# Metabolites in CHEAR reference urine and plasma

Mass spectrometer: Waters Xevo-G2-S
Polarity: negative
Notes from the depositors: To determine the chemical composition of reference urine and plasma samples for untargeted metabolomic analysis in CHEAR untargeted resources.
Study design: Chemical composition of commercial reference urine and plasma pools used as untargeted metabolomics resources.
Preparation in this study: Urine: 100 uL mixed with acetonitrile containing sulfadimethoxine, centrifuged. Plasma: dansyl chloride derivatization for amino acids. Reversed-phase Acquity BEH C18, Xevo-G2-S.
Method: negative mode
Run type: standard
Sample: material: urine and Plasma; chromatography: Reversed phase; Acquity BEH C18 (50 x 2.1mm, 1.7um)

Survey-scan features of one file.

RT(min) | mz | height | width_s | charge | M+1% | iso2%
4.57 | 727.029 | 1.7e3 | 24 | - | - | -
4.57 | 563.027 | 1.5e3 | 11 | - | - | -
4.57 | 284.986 | 1.5e3 | 9 | - | - | -
4.57 | 296.986 | 1.4e3 | 7 | - | - | -
4.59 | 318.993 | 3.2e3 | 17 | - | - | -
4.59 | 323.018 | 2.2e3 | 17 | - | - | -
4.59 | 291.012 | 2.0e3 | 7 | - | - | -
4.59 | 437.000 | 1.9e3 | 11 | - | - | -
4.59 | 322.986 | 1.9e3 | 20 | - | - | -
4.59 | 479.008 | 1.9e3 | 11 | - | - | -
4.59 | 544.998 | 1.9e3 | 15 | - | - | -
4.59 | 214.993 | 1.9e3 | 5 | - | - | -
4.59 | 495.019 | 1.9e3 | 11 | - | - | -
4.59 | 535.008 | 1.7e3 | 21 | - | - | -
4.59 | 387.013 | 1.7e3 | 27 | - | - | -
4.59 | 551.035 | 1.7e3 | 14 | - | - | -
4.59 | 315.004 | 1.7e3 | 9 | - | - | -
4.59 | 683.026 | 1.6e3 | 8 | - | - | -
4.59 | 335.012 | 1.5e3 | 12 | - | - | -
4.59 | 565.037 | 1.5e3 | 11 | - | - | -
4.59 | 531.018 | 1.5e3 | 9 | - | - | -
4.59 | 312.984 | 1.4e3 | 10 | - | - | -
4.60 | 344.984 | 2.4e3 | 8 | - | - | -
4.60 | 487.011 | 2.3e3 | 8 | - | - | -
4.60 | 187.942 | 2.2e3 | 25 | - | - | -
4.60 | 483.001 | 2.1e3 | 19 | - | - | -
4.60 | 283.007 | 2.1e3 | 24 | - | - | -
4.60 | 405.017 | 2.1e3 | 9 | - | - | -
4.60 | 368.999 | 2.1e3 | 8 | - | - | -
4.60 | 323.004 | 2.0e3 | 7 | - | - | -
4.60 | 353.008 | 1.9e3 | 14 | - | - | -
4.60 | 417.014 | 1.7e3 | 7 | - | - | -
4.60 | 395.008 | 1.7e3 | 14 | - | - | -
4.60 | 231.004 | 1.7e3 | 14 | - | - | -
4.60 | 713.019 | 1.7e3 | 9 | - | - | -
4.60 | 385.007 | 1.6e3 | 14 | - | - | -
4.60 | 423.021 | 1.6e3 | 10 | - | - | -
4.60 | 601.018 | 1.6e3 | 7 | - | - | -
4.60 | 176.996 | 1.6e3 | 16 | - | - | -
4.60 | 563.016 | 1.5e3 | 14 | - | - | -
